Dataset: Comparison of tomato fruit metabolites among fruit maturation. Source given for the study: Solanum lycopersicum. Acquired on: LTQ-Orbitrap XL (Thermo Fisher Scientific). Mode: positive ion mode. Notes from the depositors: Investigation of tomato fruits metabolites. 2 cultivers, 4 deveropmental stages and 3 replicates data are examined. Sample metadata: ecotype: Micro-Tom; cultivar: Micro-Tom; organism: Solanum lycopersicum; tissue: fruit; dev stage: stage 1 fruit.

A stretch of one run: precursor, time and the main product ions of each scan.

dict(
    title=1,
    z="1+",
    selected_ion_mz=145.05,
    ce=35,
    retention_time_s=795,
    ions=[(144.66,100)]
)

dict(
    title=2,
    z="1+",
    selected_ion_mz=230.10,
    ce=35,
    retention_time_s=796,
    ions=[(211.68,100),(212.80,33),(193.81,21)]
)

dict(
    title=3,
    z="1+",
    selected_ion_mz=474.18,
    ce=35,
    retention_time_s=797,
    ions=[(311.82,100),(176.72,15),(338.71,4),(187.71,2)]
)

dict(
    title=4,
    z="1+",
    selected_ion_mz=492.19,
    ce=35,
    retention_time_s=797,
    ions=[(473.78,100),(492.00,2)]
)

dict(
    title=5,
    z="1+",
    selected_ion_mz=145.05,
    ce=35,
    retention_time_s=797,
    ions=[(144.66,100)]
)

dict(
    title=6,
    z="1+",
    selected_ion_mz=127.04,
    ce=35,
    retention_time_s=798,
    ions=[(109.08,100),(116.91,55)]
)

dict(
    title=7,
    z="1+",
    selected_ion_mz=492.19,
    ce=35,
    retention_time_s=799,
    ions=[(473.77,100)]
)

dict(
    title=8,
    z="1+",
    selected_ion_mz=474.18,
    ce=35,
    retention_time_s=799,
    ions=[(311.80,100),(176.73,15),(338.73,3),(312.84,3),(187.77,2)]
)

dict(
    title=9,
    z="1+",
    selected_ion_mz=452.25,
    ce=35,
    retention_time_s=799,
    ions=[(289.83,100),(451.87,10)]
)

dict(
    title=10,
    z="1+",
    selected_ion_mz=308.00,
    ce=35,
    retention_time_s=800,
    ions=[(307.63,100),(289.91,1),(271.77,1),(204.96,1),(233.77,1),(281.97,1),(285.35,1),(262.91,1),(136.83,1),(178.95,1),(221.91,1),(234.78,1),(227.81,1),(279.70,1),(191.05,1),(291.28,1),(245.03,1),(209.03,1),(127.97,1),(277.70,1),(269.74,1),(156.81,1),(114.85,1)]
)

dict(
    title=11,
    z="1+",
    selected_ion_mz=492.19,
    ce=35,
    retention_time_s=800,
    ions=[(473.74,100),(208.77,2)]
)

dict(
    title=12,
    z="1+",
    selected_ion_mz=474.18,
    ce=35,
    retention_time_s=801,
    ions=[(473.79,100),(311.83,41),(176.74,6),(338.72,2),(187.76,1)]
)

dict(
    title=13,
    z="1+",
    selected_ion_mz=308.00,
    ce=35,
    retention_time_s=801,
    ions=[(307.67,100)]
)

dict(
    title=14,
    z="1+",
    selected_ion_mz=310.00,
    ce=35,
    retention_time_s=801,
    ions=[(309.61,100),(268.79,1),(274.80,1),(264.96,1),(249.88,1),(284.88,1),(127.92,1),(156.87,1),(241.06,1),(273.78,1),(290.01,1),(184.79,1),(170.06,1),(245.83,1),(293.97,1),(241.76,1),(295.78,1)]
)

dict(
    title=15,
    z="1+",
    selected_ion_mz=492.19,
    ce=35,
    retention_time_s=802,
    ions=[(473.73,100),(208.80,4)]
)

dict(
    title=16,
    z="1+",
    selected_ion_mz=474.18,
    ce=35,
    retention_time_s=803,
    ions=[(311.82,100),(176.74,14),(338.72,4),(187.77,2)]
)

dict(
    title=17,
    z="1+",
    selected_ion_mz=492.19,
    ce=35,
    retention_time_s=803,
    ions=[(474.72,100),(209.87,2)]
)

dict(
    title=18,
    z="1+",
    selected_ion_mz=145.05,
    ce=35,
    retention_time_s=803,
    ions=[(144.65,100),(141.95,1)]
)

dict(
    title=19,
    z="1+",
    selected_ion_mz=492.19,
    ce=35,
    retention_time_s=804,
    ions=[(473.77,100),(208.77,9),(456.75,4),(438.83,2)]
)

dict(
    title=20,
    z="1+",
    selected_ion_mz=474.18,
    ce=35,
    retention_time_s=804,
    ions=[(311.83,100),(176.70,16),(338.78,3),(187.72,3)]
)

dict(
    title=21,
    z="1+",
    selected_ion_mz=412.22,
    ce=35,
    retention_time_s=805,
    ions=[(294.58,100),(262.78,50),(394.41,33),(258.56,17),(232.72,14),(276.63,6),(358.37,5),(393.58,3),(214.86,3),(244.77,3),(162.60,2),(279.77,2)]
)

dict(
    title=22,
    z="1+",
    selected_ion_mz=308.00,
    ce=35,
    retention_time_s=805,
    ions=[(307.63,100),(290.82,1),(289.68,1),(266.77,1),(271.94,1),(272.86,1),(299.18,1),(270.18,1),(233.83,1),(180.92,1),(243.91,1),(277.76,1),(178.87,1),(250.87,1),(245.04,1),(259.96,1),(287.69,1),(212.84,1),(249.97,1),(245.91,1)]
)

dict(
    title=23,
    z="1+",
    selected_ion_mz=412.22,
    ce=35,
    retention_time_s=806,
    ions=[(294.58,100),(262.79,44),(394.46,25),(258.63,17),(232.86,12),(393.77,6),(276.61,5),(358.29,4),(214.78,3),(279.79,3),(244.83,2)]
)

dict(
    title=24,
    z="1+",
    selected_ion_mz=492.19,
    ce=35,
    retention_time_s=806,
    ions=[(473.78,100),(208.77,36),(456.88,8),(438.73,6),(456.23,4),(491.85,3)]
)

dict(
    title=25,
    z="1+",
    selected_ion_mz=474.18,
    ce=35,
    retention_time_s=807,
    ions=[(473.79,100),(311.85,37),(176.75,6),(338.58,1),(187.66,1)]
)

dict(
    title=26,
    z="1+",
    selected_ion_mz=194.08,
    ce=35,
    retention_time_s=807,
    ions=[(193.74,100),(165.80,1)]
)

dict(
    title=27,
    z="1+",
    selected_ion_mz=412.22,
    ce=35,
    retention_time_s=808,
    ions=[(294.60,100),(262.73,45),(394.32,31),(258.59,19),(232.80,13),(276.67,5),(358.51,3),(214.78,3),(244.86,3),(216.55,2),(240.66,2),(279.83,2)]
)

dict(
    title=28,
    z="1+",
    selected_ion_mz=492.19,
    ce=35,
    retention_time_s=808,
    ions=[(208.80,100),(473.79,85),(456.58,30),(438.87,14),(190.73,6),(420.77,5),(438.23,3),(474.50,3)]
)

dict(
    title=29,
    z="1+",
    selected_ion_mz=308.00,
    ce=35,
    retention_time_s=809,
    ions=[(307.66,100),(289.72,1),(290.83,1),(279.79,1),(263.77,1),(287.80,1),(114.86,1),(199.79,1),(248.78,1),(271.00,1),(199.07,1),(276.96,1),(262.71,1),(178.80,1),(172.85,1),(98.89,1),(246.72,1),(226.77,1)]
)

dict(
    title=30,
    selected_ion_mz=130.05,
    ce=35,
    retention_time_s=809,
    ions=[(117.90,100)]
)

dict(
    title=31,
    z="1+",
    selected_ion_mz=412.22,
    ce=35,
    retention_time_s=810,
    ions=[(294.54,100),(262.71,46),(394.50,29),(258.71,17),(232.74,14),(276.70,5),(393.66,5),(358.46,4),(214.76,3),(244.81,3),(216.56,3)]
)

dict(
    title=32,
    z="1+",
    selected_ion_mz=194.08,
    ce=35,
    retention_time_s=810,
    ions=[(193.76,100),(165.83,1),(173.08,1),(135.87,1)]
)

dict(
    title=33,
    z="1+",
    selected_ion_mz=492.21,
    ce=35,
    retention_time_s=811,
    ions=[(208.77,100),(473.83,37),(456.74,31),(438.70,18),(456.13,7),(190.75,6),(491.96,3),(420.76,3)]
)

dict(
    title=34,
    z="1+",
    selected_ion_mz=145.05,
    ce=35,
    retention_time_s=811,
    ions=[(144.65,100)]
)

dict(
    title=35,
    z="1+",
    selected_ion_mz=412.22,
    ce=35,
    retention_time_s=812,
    ions=[(294.57,100),(262.67,46),(394.40,29),(258.60,21),(232.81,15),(393.64,6),(276.63,5),(358.39,5),(214.76,4),(162.69,2)]
)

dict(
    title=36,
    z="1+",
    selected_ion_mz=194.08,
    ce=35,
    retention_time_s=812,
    ions=[(193.75,100),(165.79,1),(152.81,1),(147.89,1)]
)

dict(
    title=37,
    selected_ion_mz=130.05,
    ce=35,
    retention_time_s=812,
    ions=[(129.67,100),(111.90,1),(127.14,1)]
)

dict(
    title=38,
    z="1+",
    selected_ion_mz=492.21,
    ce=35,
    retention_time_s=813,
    ions=[(208.76,100),(456.57,37),(438.67,17),(474.08,15),(190.85,7),(473.35,4),(420.71,4),(455.43,3),(491.88,3)]
)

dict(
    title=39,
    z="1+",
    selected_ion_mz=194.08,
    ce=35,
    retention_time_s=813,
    ions=[(193.73,100),(165.86,1),(166.93,1)]
)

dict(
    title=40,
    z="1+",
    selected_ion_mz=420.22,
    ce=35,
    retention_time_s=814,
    ions=[(257.69,100),(239.82,21),(419.86,11),(401.75,6)]
)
